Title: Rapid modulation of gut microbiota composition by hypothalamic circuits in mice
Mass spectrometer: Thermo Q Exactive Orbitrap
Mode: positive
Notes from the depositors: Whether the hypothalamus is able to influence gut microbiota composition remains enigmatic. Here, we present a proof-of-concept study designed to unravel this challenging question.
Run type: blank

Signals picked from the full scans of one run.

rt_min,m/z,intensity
14.61,183.8966,2.0e4
14.61,188.1393,1.9e4
14.61,203.9712,1.7e4
14.66,76.0394,2.9e5
14.66,227.9254,3.9e4
14.66,196.0038,2.6e4
14.66,257.9335,2.6e4
14.66,164.1070,2.2e4
14.66,181.0971,2.1e4
14.71,206.0552,4.8e4
14.71,223.9615,3.9e4
14.71,170.1287,2.4e4
14.71,145.0971,2.1e4
14.71,314.2686,1.9e4
14.71,218.9810,1.8e4
14.71,211.1917,1.6e4
14.77,115.0501,1.9e4
14.77,60.0559,1.7e4
14.77,183.9745,1.6e4
14.82,83.0408,8.6e4
14.82,75.0634,1.7e4
14.87,83.0403,1.5e5
14.87,139.9146,2.8e4
14.87,190.1074,2.3e4
14.87,118.1226,2.0e4
14.87,225.1232,1.8e4
14.87,139.1231,1.6e4
14.93,123.0552,3.5e5
14.93,110.0600,5.2e4
14.93,139.0947,2.0e4
14.93,94.1260,1.8e4
14.93,348.0697,1.7e4
14.98,138.1157,2.6e4
14.98,209.1381,2.0e4
15.04,83.0812,1.1e5
15.04,81.0497,3.9e4
15.04,114.0619,3.6e4
15.04,157.0058,1.7e4
15.09,225.2071,1.6e4
15.14,156.0721,2.3e5
15.14,94.0621,1.9e5
15.14,142.9385,1.6e5
15.14,146.0811,1.2e5
15.14,125.0759,1.2e5
15.14,117.0739,9.2e4
15.14,162.0760,9.1e4
15.14,180.0872,7.0e4
15.14,249.8978,5.4e4
15.14,147.1127,4.9e4
15.14,95.0635,4.0e4
15.14,90.0943,3.3e4
15.14,133.0317,3.2e4
15.14,136.1120,2.3e4
15.14,114.0988,2.1e4
15.14,196.0968,1.6e4
15.20,184.0733,1.7e5
15.20,164.9204,8.6e4
15.20,227.9159,7.2e4
15.20,114.0698,6.2e4
15.20,114.0620,5.3e4
15.20,180.8943,2.8e4
15.20,334.8751,2.6e4
15.20,211.9463,2.1e4
15.20,283.1750,1.4e4
15.25,223.9882,1.4e5
15.25,183.9651,8.3e4
15.25,82.0527,5.5e4
15.25,249.0451,4.2e4
15.25,137.9831,3.3e4
15.25,158.9124,2.5e4
15.25,188.1280,2.2e4
15.25,65.0130,1.9e4
15.30,183.9852,1.8e4
15.30,113.1073,1.7e4
15.41,66.0340,2.3e5
15.41,348.3102,2.2e4
15.41,174.1489,1.9e4
15.41,182.1387,1.9e4
15.41,75.0571,1.8e4
15.41,178.0611,1.8e4
15.41,180.1381,1.8e4
15.41,232.9118,1.8e4
15.41,188.1644,1.7e4
15.46,123.0552,3.8e5
15.46,228.1704,1.7e4
15.52,218.9809,1.8e4
15.57,94.0526,4.0e5
15.57,82.0526,5.5e4
15.57,152.0387,3.6e4
15.57,200.9721,1.6e4
15.68,94.0451,4.0e4
15.68,190.1073,1.9e4
15.68,145.9792,1.6e4
15.78,192.0617,1.3e5
15.78,83.0395,1.1e5
15.78,153.0327,1.0e5
15.78,167.0484,4.2e4
15.78,177.9960,3.0e4
15.78,296.9650,2.2e4
15.78,638.5703,1.8e4
15.78,135.0791,1.5e4
15.84,209.0518,9.7e4
15.84,82.0526,4.5e4
15.84,125.9388,1.9e4
15.89,81.0252,4.7e4
15.89,194.0593,1.9e4
15.89,225.2072,1.8e4
15.89,204.9570,1.6e4
15.94,86.0963,3.1e5
15.94,89.0709,9.7e4
15.94,77.0912,6.9e4
15.94,105.0698,5.7e4
15.94,162.1123,4.6e4
15.94,160.0756,4.3e4
15.94,111.0441,4.2e4
15.94,227.1388,4.0e4
15.94,148.0426,3.3e4
15.94,106.0685,3.3e4
15.94,147.1152,3.1e4
15.94,149.0710,2.4e4
15.94,146.0964,2.3e4
15.94,154.0861,2.2e4
15.94,171.1127,2.1e4
15.94,184.1080,1.7e4
16.00,84.0807,3.1e5
16.00,165.0509,2.2e5
16.00,168.0253,8.4e4
16.00,110.0082,3.3e4
16.00,170.0410,3.1e4
16.00,112.0757,2.7e4
16.00,300.2892,2.2e4
16.00,183.0098,2.0e4
16.00,355.3393,1.9e4
16.00,400.3204,1.7e4
16.00,244.1905,1.7e4
16.00,183.9851,1.7e4
16.00,187.0312,1.6e4
16.00,228.0576,1.5e4
16.00,372.2893,1.5e4
16.05,83.0630,3.3e5
16.05,81.0648,3.6e4
16.05,123.0403,2.4e4
16.10,95.0240,4.1e4
16.10,196.0968,2.3e4
16.10,190.1072,2.2e4
16.10,206.1538,2.0e4
16.10,180.1383,1.8e4
16.10,75.0634,1.7e4
16.16,61.0287,1.5e5
16.16,110.0600,7.5e4
16.16,215.1388,6.4e4
16.16,114.0619,6.3e4
16.16,217.1546,3.3e4
16.16,157.0058,2.1e4
16.16,154.0610,1.6e4
16.21,156.0720,3.5e5
16.21,176.1134,2.7e5
16.21,94.0620,1.8e5
16.21,125.0759,1.6e5
16.21,79.0430,7.3e4
16.21,133.0317,5.0e4
16.21,110.0550,4.2e4
16.21,129.1045,4.0e4
16.21,210.1123,3.4e4
16.21,208.1331,2.7e4
16.21,126.1277,2.7e4
16.21,121.0818,2.6e4
16.21,83.0712,2.1e4
16.26,72.0808,2.6e5
16.32,165.0879,9.2e4
16.32,156.0767,4.8e4
16.32,158.1539,2.7e4
16.37,94.0525,3.9e5
16.37,74.0601,3.7e5
16.37,96.0637,3.3e5
16.37,60.0447,1.6e5
16.37,82.0527,5.9e4
16.37,231.1703,3.2e4
16.37,202.1800,2.8e4
16.37,426.3207,2.7e4
16.37,211.1076,2.4e4
16.37,195.1492,2.3e4
16.37,174.1488,2.2e4
16.37,222.1344,2.2e4
16.37,156.1131,2.2e4
16.37,183.1128,2.0e4
16.37,159.1240,1.9e4
16.37,187.0698,1.9e4
16.37,212.1392,1.8e4
16.37,124.1121,1.7e4
16.42,83.0805,1.5e5
16.42,169.0607,4.6e4
16.42,222.9542,3.0e4
16.42,438.3206,2.4e4
16.42,158.9125,1.9e4
16.42,115.0502,1.8e4
16.42,146.0600,1.8e4
16.42,393.2969,1.5e4
16.48,197.0007,3.7e5
16.48,125.9388,2.7e4
